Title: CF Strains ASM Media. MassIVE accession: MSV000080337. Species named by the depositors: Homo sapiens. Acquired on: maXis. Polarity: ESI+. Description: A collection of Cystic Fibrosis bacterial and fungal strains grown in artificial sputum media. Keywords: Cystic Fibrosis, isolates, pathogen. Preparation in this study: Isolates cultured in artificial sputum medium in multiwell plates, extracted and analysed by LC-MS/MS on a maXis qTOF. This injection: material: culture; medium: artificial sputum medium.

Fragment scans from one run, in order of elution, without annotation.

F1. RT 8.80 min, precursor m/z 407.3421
82.0683, 12 | 86.0927, 4 | 86.1167, 7 | 93.0735, 8 | 95.0845, 6 | 120.1006, 5 | 121.0873, 6 | 122.0846, 6 | 124.9990, 6 | 167.8950, 5 | 173.0833, 5 | 182.0878, 14 | 184.0751, 26 | 185.0709, 6 | 197.1750, 4 | 201.0120, 7 | 203.0208, 6 | 213.9324, 9 | 227.0185, 6 | 237.0009, 8 | 246.8449, 7 | 256.9052, 5 | 264.2648, 29 | 265.2731, 6 | 279.1889, 5 | 299.1005, 7 | 304.2102, 5 | 326.3232, 4 | 338.2735, 4 | 341.2378, 7 | 345.2336, 4 | 367.7657, 3 | 368.3911, 5 | 369.3380, 4 | 405.2847, 3 | 407.3435, 100

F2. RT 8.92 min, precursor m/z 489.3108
101.0623, 16 | 116.0505, 11 | 120.0765, 8 | 123.0594, 11 | 166.0837, 7 | 167.1023, 10 | 184.0768, 10 | 193.0679, 9 | 196.0124, 8 | 201.0469, 9 | 212.0580, 7 | 215.1287, 9 | 222.1565, 10 | 227.0751, 8 | 233.0753, 9 | 244.0541, 9 | 247.9889, 11 | 265.0679, 10 | 268.1676, 12 | 301.1111, 8 | 318.9779, 9 | 394.2668, 12 | 403.1140, 7 | 411.1882, 9 | 413.5012, 9 | 429.2739, 12 | 429.3050, 12 | 430.3353, 10 | 431.3586, 9 | 433.1812, 7 | 433.2309, 11 | 447.3160, 8 | 470.3589, 12 | 487.2922, 14 | 487.3647, 18 | 489.3101, 100

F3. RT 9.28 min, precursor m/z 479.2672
99.0440, 9 | 102.0940, 10 | 118.0829, 9 | 125.1009, 9 | 160.0676, 11 | 169.0453, 9 | 177.1100, 11 | 179.1343, 10 | 184.8920, 15 | 186.9439, 13 | 190.1675, 12 | 191.0018, 10 | 192.9214, 10 | 194.1687, 10 | 205.0904, 12 | 209.2046, 9 | 219.0474, 10 | 226.0744, 10 | 227.0769, 15 | 243.0785, 19 | 284.6874, 11 | 324.2037, 10 | 341.2921, 9 | 347.2599, 11 | 361.3543, 9 | 401.2268, 10 | 415.2773, 10 | 415.3746, 10 | 419.2527, 10 | 420.0630, 10 | 443.9838, 10 | 458.3179, 13 | 462.4210, 10 | 475.4206, 9 | 477.4946, 11 | 479.2662, 100

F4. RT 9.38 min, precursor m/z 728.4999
117.0924, 9 | 133.0865, 5 | 138.1280, 4 | 157.1089, 8 | 159.0584, 4 | 166.0864, 4 | 175.1381, 7 | 184.0733, 100 | 185.0770, 12 | 186.1256, 4 | 197.1274, 5 | 199.1308, 4 | 200.1279, 4 | 242.1977, 5 | 244.1590, 4 | 260.1588, 8 | 291.2183, 9 | 552.5114, 4 | 591.5290, 8 | 627.5336, 4 | 685.4314, 10 | 686.4331, 5 | 713.5842, 6 | 714.5917, 5 | 726.4998, 6

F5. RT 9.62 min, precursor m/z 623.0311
103.0061, 9 | 115.0883, 20 | 126.0120, 8 | 127.1123, 8 | 138.0555, 8 | 211.0851, 16 | 264.2632, 30 | 265.2691, 13 | 269.9423, 10 | 287.9467, 12 | 311.9591, 9 | 323.3562, 8 | 328.3008, 8 | 331.9535, 13 | 349.9660, 9 | 351.9582, 14 | 353.9605, 11 | 354.9275, 8 | 357.0538, 8 | 382.3007, 9 | 393.9655, 25 | 395.9652, 8 | 413.9782, 18 | 415.9736, 20 | 416.9685, 8 | 455.9870, 15 | 456.9927, 15 | 461.0801, 8 | 475.9948, 17 | 477.9897, 39 | 519.9835, 9 | 540.0047, 100 | 541.0073, 9 | 558.0167, 40 | 620.4386, 9 | 623.0327, 81

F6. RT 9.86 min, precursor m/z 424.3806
97.1042, 12 | 117.0745, 11 | 118.0860, 24 | 132.0795, 13 | 147.1029, 15 | 150.0907, 14 | 164.9852, 66 | 166.2096, 11 | 167.7921, 13 | 169.0768, 13 | 178.9699, 13 | 179.0017, 100 | 180.9802, 32 | 184.0853, 12 | 194.9969, 66 | 196.9736, 24 | 197.0119, 45 | 198.9922, 34 | 210.9919, 26 | 213.0063, 61 | 214.9869, 33 | 216.9905, 15 | 229.0018, 36 | 229.9979, 22 | 247.0650, 12 | 247.2450, 11 | 250.9911, 14 | 265.0729, 27 | 266.0693, 11 | 279.0912, 13 | 281.0687, 22 | 297.0792, 12 | 320.9948, 12 | 347.1461, 13 | 422.2427, 13 | 422.3080, 12

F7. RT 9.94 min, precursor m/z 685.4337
72.9610, 13 | 83.0835, 13 | 87.0508, 15 | 95.0845, 10 | 107.0868, 11 | 109.0998, 10 | 112.1249, 17 | 115.0848, 11 | 133.0682, 14 | 169.0767, 13 | 175.1345, 15 | 178.0296, 11 | 179.0655, 12 | 184.0741, 13 | 201.8471, 14 | 228.0110, 18 | 232.1810, 16 | 233.1758, 12 | 258.9067, 10 | 260.1630, 14 | 286.1825, 13 | 299.9640, 10 | 311.2997, 12 | 341.1790, 14 | 348.8961, 10 | 397.3640, 13 | 471.2956, 11 | 479.2957, 12 | 506.3445, 11 | 564.5146, 12 | 567.4609, 10 | 589.3367, 12 | 592.4389, 11 | 662.8912, 11 | 681.3768, 12 | 685.4343, 100

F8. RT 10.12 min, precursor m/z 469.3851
99.0878, 12 | 108.0827, 11 | 119.0833, 11 | 125.0611, 10 | 125.0945, 16 | 135.1123, 14 | 145.0560, 13 | 147.1173, 12 | 172.0806, 8 | 182.1001, 14 | 189.1578, 10 | 190.0391, 11 | 204.1014, 12 | 227.0335, 14 | 254.2547, 10 | 260.1744, 10 | 264.2792, 15 | 266.2963, 11 | 270.2459, 11 | 286.1792, 10 | 287.1721, 9 | 308.0500, 11 | 322.3442, 12 | 324.2259, 10 | 329.1049, 9 | 350.3532, 10 | 366.3109, 13 | 370.2975, 9 | 370.3510, 15 | 378.2851, 11 | 398.6569, 8 | 399.3280, 10 | 415.3350, 8 | 431.7020, 11 | 455.3787, 11 | 469.3871, 100

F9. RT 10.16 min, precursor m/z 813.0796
117.0906, 18 | 118.1005, 8 | 153.1059, 9 | 173.1252, 13 | 175.1345, 37 | 177.1052, 8 | 184.0742, 100 | 185.0763, 10 | 186.0810, 8 | 186.1230, 46 | 189.0785, 9 | 215.1474, 18 | 229.1381, 11 | 233.1762, 17 | 244.1601, 10 | 260.1613, 8 | 264.2794, 10 | 265.2820, 10 | 271.8755, 9 | 291.2188, 10 | 341.1901, 8 | 349.2566, 8 | 350.2667, 10 | 386.7841, 8 | 407.2842, 10 | 487.3221, 9 | 616.6151, 10 | 617.5941, 8 | 679.4519, 8 | 693.5366, 9 | 796.6595, 11 | 797.6536, 11 | 810.4898, 8 | 810.6016, 24 | 810.6740, 9 | 811.5649, 12

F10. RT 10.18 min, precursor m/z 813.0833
58.0668, 10 | 87.0453, 10 | 115.0721, 15 | 117.0901, 32 | 152.0895, 10 | 153.1061, 10 | 157.1045, 30 | 166.1252, 10 | 173.1149, 10 | 175.1331, 17 | 184.0742, 100 | 186.1240, 42 | 197.0803, 9 | 215.1447, 17 | 230.1143, 10 | 233.1758, 36 | 242.1888, 10 | 244.1626, 23 | 260.1645, 16 | 273.1886, 10 | 286.1761, 9 | 291.2156, 10 | 302.1995, 10 | 328.7484, 9 | 357.2785, 9 | 445.1798, 10 | 470.3170, 9 | 475.3008, 9 | 582.4328, 9 | 634.6124, 10 | 751.5239, 12 | 756.0466, 10 | 796.6500, 27 | 797.6823, 13 | 809.7856, 10 | 810.5964, 16

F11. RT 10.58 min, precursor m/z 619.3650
112.0070, 18 | 121.1024, 18 | 122.0604, 16 | 137.0019, 17 | 208.0402, 27 | 212.9245, 17 | 215.0502, 18 | 264.2703, 17 | 292.2504, 17 | 295.0846, 17 | 309.1672, 16 | 309.9542, 18 | 329.9562, 25 | 333.9510, 18 | 351.9569, 18 | 352.0181, 17 | 362.3066, 21 | 393.9680, 21 | 393.9843, 19 | 395.9592, 18 | 413.9731, 20 | 414.2739, 19 | 415.9775, 29 | 416.9932, 22 | 431.9949, 21 | 432.9292, 18 | 477.9897, 40 | 540.0085, 100 | 541.0065, 24 | 558.0173, 24 | 559.5151, 25 | 573.3649, 23 | 603.6583, 23 | 616.5779, 25 | 617.5889, 17 | 619.3691, 60

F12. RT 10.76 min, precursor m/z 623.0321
108.8446, 16 | 109.0645, 16 | 117.0938, 16 | 190.9912, 15 | 224.2357, 21 | 235.1287, 14 | 264.2662, 41 | 264.3115, 16 | 267.0267, 16 | 281.1439, 13 | 282.2783, 19 | 283.2610, 13 | 289.9484, 16 | 320.2401, 15 | 351.9618, 19 | 355.1733, 15 | 393.9794, 22 | 415.9713, 14 | 455.1950, 16 | 473.9968, 14 | 475.9968, 24 | 477.9887, 21 | 478.3301, 15 | 511.2620, 20 | 540.0031, 90 | 541.0019, 29 | 558.0113, 28 | 559.0236, 17 | 562.3961, 15 | 569.3473, 14 | 574.3613, 14 | 620.3027, 14 | 620.3720, 23 | 620.6743, 15 | 621.3575, 15 | 623.0283, 100

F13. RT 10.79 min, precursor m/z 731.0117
87.0526, 16 | 111.1147, 16 | 113.1311, 14 | 116.0784, 16 | 117.0964, 17 | 157.1246, 54 | 167.1744, 16 | 177.1181, 14 | 184.0732, 100 | 185.0747, 16 | 191.9979, 15 | 206.1348, 14 | 218.9242, 15 | 233.1787, 14 | 261.1697, 17 | 264.1853, 23 | 282.2744, 15 | 296.1955, 15 | 337.2650, 15 | 371.2350, 18 | 389.2820, 14 | 395.2822, 16 | 430.2944, 15 | 569.3705, 17 | 588.5115, 18 | 589.5406, 21 | 591.5317, 54 | 592.5367, 25 | 630.5948, 18 | 633.5771, 24 | 634.5804, 16 | 689.0672, 16 | 727.4608, 16 | 727.9610, 18 | 728.5896, 22 | 728.9789, 15

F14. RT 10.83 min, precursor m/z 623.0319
95.0861, 21 | 174.0571, 21 | 188.0161, 19 | 190.0331, 19 | 191.9617, 19 | 230.9282, 24 | 264.2701, 82 | 265.2747, 21 | 269.9368, 21 | 287.0028, 23 | 312.9389, 23 | 313.2696, 20 | 331.9555, 27 | 335.2230, 20 | 341.2001, 19 | 341.2993, 20 | 352.3196, 19 | 355.9406, 19 | 387.3333, 21 | 393.9672, 29 | 413.9778, 24 | 414.0465, 21 | 415.9787, 30 | 420.2298, 31 | 437.2280, 19 | 455.9919, 22 | 476.0059, 32 | 477.9882, 57 | 519.0230, 19 | 540.0055, 60 | 557.4178, 19 | 558.0124, 25 | 619.3475, 23 | 620.3812, 36 | 621.3477, 28 | 623.0314, 100

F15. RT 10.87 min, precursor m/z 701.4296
128.0621, 3 | 137.1275, 5 | 156.0939, 4 | 184.0726, 11 | 186.0807, 4 | 200.1165, 4 | 211.2425, 3 | 249.1235, 4 | 252.2676, 11 | 255.1554, 3 | 264.2682, 18 | 265.2731, 4 | 281.1068, 3 | 282.2820, 4 | 343.2122, 4 | 356.2038, 4 | 371.7405, 3 | 387.8986, 3 | 396.1480, 4 | 429.2886, 3 | 475.3690, 5 | 492.4973, 4 | 509.5203, 3 | 514.4636, 4 | 520.5143, 5 | 563.5006, 7 | 591.3550, 3 | 599.5235, 3 | 601.3940, 4 | 605.5405, 3 | 643.4585, 3 | 659.4352, 4 | 682.5510, 4 | 698.4387, 3 | 698.5283, 5 | 701.4312, 100

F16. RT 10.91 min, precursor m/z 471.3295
52.0423, 10 | 97.1051, 11 | 115.0740, 9 | 132.1068, 12 | 135.1537, 9 | 176.0695, 11 | 190.0268, 19 | 191.0350, 9 | 193.2007, 7 | 209.1157, 10 | 210.0553, 8 | 214.1474, 9 | 231.1372, 10 | 247.2071, 10 | 253.9440, 7 | 274.8069, 7 | 279.0211, 5 | 294.8013, 9 | 358.3156, 10 | 365.0562, 7 | 377.3845, 8 | 378.9772, 14 | 390.3063, 6 | 415.2212, 7 | 423.2557, 8 | 425.2917, 9 | 427.2525, 6 | 427.2853, 8 | 430.3109, 9 | 464.7971, 5 | 467.4666, 7 | 469.2735, 6 | 469.3983, 13 | 471.3290, 100

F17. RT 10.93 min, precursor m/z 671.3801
124.0847, 13 | 144.1138, 16 | 157.1387, 10 | 194.1965, 11 | 199.1727, 13 | 203.1282, 13 | 248.1737, 15 | 258.1904, 9 | 263.1199, 10 | 263.1947, 10 | 269.0832, 15 | 298.2687, 10 | 308.8805, 12 | 311.2572, 14 | 313.1816, 45 | 314.1775, 15 | 348.8474, 9 | 350.0700, 15 | 354.8282, 9 | 357.1911, 11 | 364.2891, 14 | 421.2212, 13 | 454.3563, 12 | 467.4061, 12 | 553.3912, 20 | 573.4751, 10 | 588.5152, 9 | 603.4430, 12 | 604.3223, 9 | 635.4607, 15 | 646.4115, 14 | 655.4746, 11 | 668.2340, 10 | 668.4190, 16 | 669.4206, 16 | 671.3804, 100

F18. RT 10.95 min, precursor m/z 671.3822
82.9440, 11 | 97.1032, 11 | 101.0944, 12 | 109.1018, 14 | 111.1210, 15 | 115.0911, 22 | 159.0585, 9 | 165.0608, 13 | 181.0874, 13 | 198.1363, 11 | 218.9154, 12 | 221.2274, 10 | 260.1749, 12 | 276.1663, 12 | 283.2676, 12 | 313.1866, 19 | 313.2246, 11 | 314.1787, 10 | 314.2210, 10 | 319.3121, 9 | 327.2286, 9 | 331.1997, 12 | 332.3040, 9 | 342.3880, 9 | 453.3616, 10 | 464.2356, 9 | 508.1127, 13 | 554.3986, 12 | 569.4655, 11 | 603.6878, 10 | 616.4238, 11 | 617.4014, 11 | 669.2783, 10 | 669.3217, 11 | 669.4429, 10 | 671.3821, 100

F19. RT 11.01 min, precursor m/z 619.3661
125.9920, 24 | 135.0151, 17 | 188.0056, 18 | 239.1507, 15 | 244.9276, 17 | 252.2773, 17 | 264.2627, 15 | 269.2398, 16 | 274.2370, 16 | 282.2779, 18 | 291.9446, 33 | 309.3140, 17 | 313.1839, 16 | 352.9453, 17 | 374.3591, 15 | 393.9800, 25 | 394.0381, 18 | 396.9873, 17 | 411.2569, 15 | 413.9800, 15 | 456.0614, 22 | 457.9823, 15 | 475.9904, 26 | 477.9893, 28 | 479.8785, 15 | 479.9134, 20 | 497.2910, 15 | 540.0040, 54 | 558.0113, 39 | 599.4272, 18 | 612.9341, 17 | 616.4925, 15 | 616.5630, 28 | 617.4819, 25 | 617.5767, 24 | 619.3702, 100

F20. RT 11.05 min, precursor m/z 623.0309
115.0846, 42 | 169.8114, 29 | 175.1475, 33 | 186.9631, 42 | 205.9770, 39 | 241.2827, 29 | 247.9358, 31 | 256.3062, 28 | 258.1494, 33 | 261.1792, 29 | 264.2681, 35 | 264.2983, 30 | 282.2712, 43 | 295.1460, 32 | 349.9549, 30 | 351.9661, 30 | 371.9974, 28 | 381.2560, 35 | 393.9706, 39 | 395.9621, 30 | 415.9738, 53 | 431.2679, 30 | 457.0128, 28 | 459.3701, 28 | 460.1800, 28 | 475.9860, 47 | 477.9920, 92 | 489.0096, 32 | 540.0039, 89 | 540.9995, 31 | 558.0095, 62 | 583.1177, 42 | 619.3711, 63 | 620.3688, 39 | 621.4036, 45 | 623.0347, 100

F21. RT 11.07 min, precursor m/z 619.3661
145.9982, 22 | 163.9466, 22 | 182.1188, 25 | 199.1477, 19 | 212.0901, 20 | 265.2625, 22 | 270.9851, 21 | 289.9627, 19 | 322.2780, 18 | 336.9513, 22 | 351.1350, 19 | 352.0184, 20 | 352.9514, 22 | 358.1804, 24 | 369.3532, 27 | 371.9594, 33 | 393.3522, 25 | 393.9741, 42 | 401.7508, 20 | 413.9693, 44 | 455.9767, 21 | 477.9703, 25 | 510.3647, 19 | 540.0046, 100 | 558.0181, 63 | 573.3673, 24 | 575.2343, 19 | 601.6066, 19 | 613.3530, 25 | 616.4536, 19 | 616.5184, 21 | 616.6061, 27 | 617.4363, 19 | 617.5455, 19 | 617.5830, 21 | 619.3665, 92

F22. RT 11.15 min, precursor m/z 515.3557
80.9468, 10 | 82.9478, 11 | 98.0951, 10 | 144.0976, 9 | 147.0404, 11 | 163.1537, 13 | 238.1502, 12 | 244.8443, 12 | 256.2560, 14 | 260.1657, 7 | 283.2635, 13 | 284.2693, 7 | 307.7923, 11 | 310.3155, 14 | 318.1877, 10 | 336.7950, 8 | 337.8008, 13 | 363.1869, 8 | 366.3799, 7 | 369.3423, 7 | 398.3718, 7 | 409.7919, 7 | 447.8767, 8 | 449.2872, 8 | 469.3158, 12 | 469.3865, 6 | 470.3302, 10 | 471.4862, 9 | 473.2619, 6 | 474.2701, 8 | 512.5098, 7 | 512.5266, 7 | 513.4374, 15 | 513.5187, 9 | 513.5635, 13 | 515.3531, 100

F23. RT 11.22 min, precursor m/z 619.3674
87.0545, 18 | 115.0741, 22 | 121.1026, 19 | 135.1146, 17 | 200.1336, 18 | 207.9562, 21 | 250.2514, 17 | 252.2712, 16 | 264.2705, 47 | 265.2754, 18 | 280.2546, 19 | 289.9173, 17 | 296.3668, 21 | 310.9912, 17 | 336.2548, 21 | 351.9569, 20 | 403.4460, 17 | 413.9727, 17 | 417.3143, 17 | 440.3899, 16 | 446.2873, 19 | 475.9932, 16 | 476.0286, 21 | 477.9909, 16 | 492.3567, 18 | 494.0175, 17 | 497.4201, 18 | 540.0046, 100 | 558.0154, 29 | 560.4999, 17 | 572.0588, 22 | 573.3860, 24 | 578.5097, 20 | 616.5662, 21 | 617.5968, 25 | 619.3682, 50

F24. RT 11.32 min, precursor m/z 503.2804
93.0848, 13 | 121.1002, 12 | 148.0370, 13 | 165.1166, 20 | 178.9773, 15 | 183.0612, 8 | 210.1746, 12 | 251.1447, 10 | 263.1068, 8 | 265.1388, 7 | 276.1624, 10 | 277.2206, 18 | 300.9419, 9 | 316.3523, 9 | 319.1055, 13 | 332.0968, 12 | 333.1373, 11 | 336.2940, 14 | 361.0407, 10 | 371.1960, 13 | 399.2368, 9 | 400.2213, 15 | 415.3421, 8 | 437.2365, 11 | 444.4529, 7 | 445.3460, 6 | 456.4387, 12 | 457.2693, 22 | 458.2803, 8 | 489.0002, 6 | 489.3959, 13 | 501.2079, 7 | 501.3330, 36 | 501.3838, 17 | 501.5061, 7 | 503.2793, 100

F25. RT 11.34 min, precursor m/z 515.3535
94.0405, 14 | 96.0775, 10 | 121.0719, 8 | 147.1171, 10 | 169.0145, 8 | 192.0805, 14 | 248.9730, 15 | 256.2681, 9 | 263.1749, 9 | 265.2752, 9 | 266.2668, 14 | 270.2356, 9 | 283.8030, 12 | 312.2963, 13 | 318.7971, 8 | 320.7949, 8 | 324.9741, 9 | 348.1912, 9 | 361.9407, 9 | 374.9324, 13 | 397.7878, 10 | 411.1441, 10 | 413.2872, 8 | 426.8152, 10 | 453.7931, 15 | 457.8632, 12 | 466.4098, 12 | 469.3067, 11 | 469.3312, 14 | 473.2781, 14 | 475.3865, 10 | 480.3229, 14 | 498.4310, 8 | 513.4136, 8 | 513.5142, 13 | 515.3511, 100

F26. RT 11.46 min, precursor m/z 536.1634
147.0658, 28 | 149.0445, 34 | 161.1255, 16 | 205.2241, 14 | 225.0484, 14 | 239.0734, 23 | 239.0980, 14 | 262.2478, 20 | 263.2421, 15 | 264.2667, 30 | 280.2621, 19 | 281.0493, 26 | 281.0997, 15 | 281.2597, 14 | 281.2896, 21 | 282.0523, 28 | 282.2815, 42 | 283.0505, 28 | 283.2791, 14 | 299.0608, 100 | 299.3030, 39 | 300.3039, 27 | 342.0231, 20 | 345.9691, 14 | 353.2268, 14 | 361.0292, 18 | 413.8038, 16 | 415.0330, 27 | 416.0354, 30 | 417.0352, 30 | 426.8161, 18 | 453.7541, 17 | 489.8107, 15 | 503.0997, 18 | 505.3309, 21 | 519.1329, 14

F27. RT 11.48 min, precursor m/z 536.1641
141.1249, 18 | 147.0590, 22 | 149.0416, 20 | 153.1621, 17 | 161.9138, 17 | 165.1319, 18 | 227.8123, 18 | 239.0981, 16 | 250.2665, 18 | 260.1614, 23 | 262.2501, 38 | 281.0520, 27 | 282.2804, 100 | 283.0428, 16 | 283.2809, 21 | 299.0612, 38 | 299.2510, 18 | 299.3022, 55 | 300.3033, 16 | 304.9136, 19 | 308.8626, 16 | 314.8690, 16 | 343.0202, 22 | 359.0251, 23 | 363.7880, 19 | 369.2071, 17 | 381.8106, 16 | 411.2845, 17 | 415.0356, 35 | 489.4837, 17 | 490.8058, 18 | 491.7469, 21 | 518.4940, 16 | 533.3903, 22 | 534.2767, 16 | 534.4468, 17

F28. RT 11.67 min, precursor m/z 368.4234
101.0622, 9 | 175.0683, 8 | 180.1333, 8 | 183.1823, 9 | 187.1532, 13 | 197.0684, 12 | 202.0471, 10 | 242.8504, 9 | 244.0135, 6 | 252.8582, 7 | 293.1273, 10 | 309.2156, 8 | 322.0739, 7 | 324.3145, 8 | 325.3372, 8 | 342.1004, 9 | 366.3708, 9 | 368.4191, 100

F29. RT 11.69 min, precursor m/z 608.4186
87.0562, 9 | 169.1618, 7 | 199.1363, 7 | 209.1501, 10 | 233.1723, 9 | 256.2584, 11 | 257.2527, 9 | 270.2845, 8 | 280.2442, 8 | 282.2812, 7 | 309.2754, 7 | 311.3134, 10 | 328.3116, 11 | 333.1703, 12 | 334.8378, 9 | 336.3199, 11 | 381.1472, 7 | 383.1873, 9 | 391.1823, 8 | 393.1979, 7 | 401.2245, 7 | 463.3152, 8 | 466.1392, 8 | 473.0919, 9 | 488.4162, 8 | 509.4708, 14 | 516.4131, 8 | 545.3201, 8 | 561.6883, 10 | 569.5314, 11 | 587.3013, 8 | 605.3729, 7 | 606.3618, 7 | 606.5156, 13 | 608.4197, 100

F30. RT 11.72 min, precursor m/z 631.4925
144.9100, 15 | 148.9799, 11 | 160.2065, 16 | 206.9315, 11 | 230.8205, 15 | 294.2049, 14 | 313.2814, 12 | 314.2714, 18 | 319.2193, 32 | 320.2313, 16 | 377.2695, 12 | 404.9572, 12 | 425.9395, 11 | 447.3131, 18 | 467.1024, 12 | 474.2570, 12 | 474.3102, 61 | 475.3156, 16 | 499.3868, 16 | 504.3254, 11 | 515.5024, 14 | 527.3541, 11 | 530.3730, 73 | 531.3776, 11 | 532.4105, 14 | 535.2626, 11 | 586.4434, 29 | 587.4531, 46 | 590.6558, 13 | 616.7704, 22 | 624.5157, 14 | 628.3019, 11 | 628.5445, 13 | 629.3782, 13 | 629.5138, 13 | 631.4925, 100

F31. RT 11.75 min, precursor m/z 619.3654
117.0928, 25 | 137.1325, 33 | 165.1223, 31 | 173.0757, 31 | 174.0578, 25 | 181.0931, 25 | 195.1123, 24 | 236.2428, 21 | 247.8519, 28 | 250.9157, 21 | 253.1058, 21 | 255.1561, 21 | 263.2561, 22 | 272.9421, 30 | 274.9425, 25 | 313.2040, 23 | 351.9592, 29 | 352.9594, 22 | 377.3312, 26 | 402.2575, 22 | 406.3344, 26 | 413.9956, 27 | 415.2383, 25 | 421.4100, 22 | 455.9869, 28 | 474.3179, 26 | 475.9929, 24 | 477.9902, 36 | 478.9656, 21 | 494.0040, 24 | 532.5526, 29 | 540.0142, 65 | 573.3715, 25 | 615.5748, 23 | 617.4490, 36 | 619.3668, 100

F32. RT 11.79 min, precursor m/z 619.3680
172.0834, 27 | 176.0693, 18 | 186.1237, 25 | 255.1593, 43 | 267.9439, 22 | 269.9423, 19 | 283.2635, 20 | 301.8300, 19 | 308.3346, 20 | 309.3218, 23 | 311.9384, 22 | 333.9482, 20 | 338.3362, 18 | 350.9680, 18 | 352.9669, 22 | 368.9146, 26 | 369.9730, 21 | 372.2438, 23 | 413.9797, 23 | 416.9536, 19 | 434.9676, 18 | 457.0013, 20 | 457.9895, 25 | 476.0077, 27 | 479.9799, 21 | 539.9502, 21 | 540.0026, 58 | 548.5201, 29 | 552.4238, 19 | 555.8679, 19 | 558.9937, 18 | 563.3563, 26 | 574.3536, 22 | 583.3929, 26 | 617.4009, 27 | 619.3747, 100

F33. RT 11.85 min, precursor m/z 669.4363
95.0844, 11 | 127.0564, 12 | 155.1121, 7 | 184.9789, 11 | 197.1051, 12 | 248.7912, 11 | 252.8840, 7 | 253.2129, 9 | 255.1175, 7 | 282.8863, 7 | 288.1902, 10 | 295.1800, 7 | 297.3085, 6 | 311.2891, 9 | 313.2950, 10 | 353.2912, 11 | 425.4056, 9 | 459.2639, 10 | 474.3081, 7 | 475.2784, 9 | 495.9668, 9 | 499.2926, 7 | 531.2497, 7 | 576.3121, 7 | 599.4655, 7 | 602.5015, 7 | 606.2792, 7 | 610.5745, 8 | 611.6113, 7 | 630.3677, 7 | 633.5836, 7 | 666.5834, 12 | 666.6003, 8 | 666.6889, 8 | 667.5864, 14 | 669.4387, 100

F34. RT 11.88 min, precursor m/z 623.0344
107.9423, 12 | 131.9585, 14 | 137.1091, 19 | 175.1346, 13 | 207.1029, 13 | 241.1874, 14 | 248.9828, 18 | 253.1277, 14 | 274.9259, 14 | 289.9750, 13 | 291.2187, 15 | 311.0089, 15 | 318.9715, 13 | 330.1806, 13 | 331.2072, 14 | 349.9517, 13 | 352.9367, 13 | 363.3533, 15 | 373.9713, 12 | 374.0252, 15 | 393.9646, 20 | 415.9696, 20 | 455.9800, 14 | 472.3020, 18 | 477.9856, 31 | 525.3526, 14 | 540.0074, 50 | 541.0403, 16 | 558.0173, 36 | 565.3466, 19 | 602.4729, 12 | 614.4814, 14 | 619.3703, 19 | 620.3605, 13 | 621.4900, 13 | 623.0320, 100

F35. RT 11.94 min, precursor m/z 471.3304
200.8569, 10 | 287.1753, 8 | 316.2327, 7 | 319.0280, 15 | 355.2368, 15 | 356.0165, 16 | 375.2676, 16 | 424.3034, 10 | 425.1597, 15 | 425.3236, 9 | 426.3122, 10 | 429.3425, 18 | 443.2351, 11 | 454.4034, 13 | 457.4084, 12 | 468.2063, 10 | 468.3439, 7 | 469.1315, 9 | 469.3292, 13 | 469.3764, 12 | 471.3306, 100

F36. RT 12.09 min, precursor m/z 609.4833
109.1020, 17 | 141.0664, 9 | 171.1718, 12 | 202.9757, 9 | 215.0301, 16 | 255.2417, 9 | 264.2827, 12 | 268.3376, 9 | 273.2410, 13 | 306.1204, 13 | 310.3166, 14 | 311.2965, 13 | 325.2901, 15 | 327.2278, 100 | 328.2282, 10 | 328.3555, 14 | 329.2275, 9 | 333.0622, 14 | 353.2469, 12 | 415.2220, 10 | 424.4023, 12 | 452.3765, 10 | 464.3138, 8 | 465.3466, 10 | 479.2681, 11 | 480.3412, 10 | 481.3045, 12 | 563.3822, 9 | 567.3668, 9 | 570.4772, 13 | 588.3677, 12 | 606.4415, 11 | 606.5760, 19 | 607.3215, 8 | 607.5129, 9 | 609.4776, 25

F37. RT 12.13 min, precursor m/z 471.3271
133.9890, 12 | 135.9682, 12 | 271.8125, 8 | 300.1768, 9 | 310.8152, 7 | 323.0878, 10 | 324.0891, 8 | 337.0052, 8 | 383.1169, 10 | 390.2389, 7 | 402.4044, 5 | 410.3820, 9 | 427.2682, 8 | 452.2777, 15 | 454.4151, 13 | 468.4118, 10 | 469.3071, 11 | 469.3372, 14 | 471.3254, 100

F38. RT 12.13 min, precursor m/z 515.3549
97.1010, 11 | 107.9647, 10 | 175.0604, 14 | 185.8826, 14 | 193.0815, 12 | 204.8656, 9 | 230.2491, 7 | 253.1491, 11 | 256.2625, 20 | 260.1632, 17 | 261.1751, 12 | 274.1971, 8 | 275.1888, 10 | 283.2536, 9 | 284.2749, 7 | 288.1630, 8 | 311.2920, 10 | 316.8156, 10 | 318.7930, 11 | 336.8009, 9 | 368.7413, 8 | 381.3253, 7 | 381.8029, 11 | 410.7929, 12 | 411.2483, 11 | 445.2327, 10 | 459.3226, 8 | 469.3181, 16 | 469.3803, 16 | 470.3024, 11 | 507.7488, 10 | 512.3234, 13 | 512.5076, 9 | 513.2462, 9 | 513.3832, 9 | 515.3569, 100

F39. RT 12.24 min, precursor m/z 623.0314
125.9922, 34 | 139.1417, 32 | 148.9531, 30 | 168.0007, 27 | 178.0324, 27 | 189.0021, 27 | 191.9596, 26 | 195.1649, 31 | 202.0958, 33 | 262.2538, 29 | 288.9874, 26 | 300.2948, 29 | 301.2463, 38 | 312.3038, 33 | 327.2239, 34 | 329.9567, 30 | 340.3610, 31 | 341.1866, 30 | 353.9701, 31 | 361.1778, 30 | 370.3168, 34 | 374.9677, 31 | 413.9832, 28 | 414.9343, 31 | 415.9721, 33 | 455.9943, 29 | 457.0136, 31 | 475.9963, 34 | 477.9856, 56 | 540.0042, 66 | 575.3492, 29 | 584.4725, 32 | 619.3587, 44 | 620.3757, 62 | 621.5065, 33 | 623.0304, 100

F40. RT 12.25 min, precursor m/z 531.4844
107.9689, 12 | 196.0069, 17 | 213.1362, 12 | 266.0203, 16 | 283.2807, 9 | 290.2555, 10 | 295.0031, 9 | 295.2723, 12 | 311.3029, 11 | 316.7948, 10 | 318.2719, 9 | 318.7935, 8 | 328.9711, 8 | 345.2480, 10 | 365.2611, 13 | 367.3536, 11 | 370.9782, 12 | 403.2498, 9 | 404.1605, 12 | 413.3073, 10 | 429.3174, 9 | 440.9527, 11 | 443.1552, 19 | 470.4366, 16 | 472.3961, 11 | 473.3082, 7 | 495.5061, 8 | 512.4861, 11 | 528.5449, 7 | 529.3907, 10 | 529.5416, 11 | 531.4808, 100
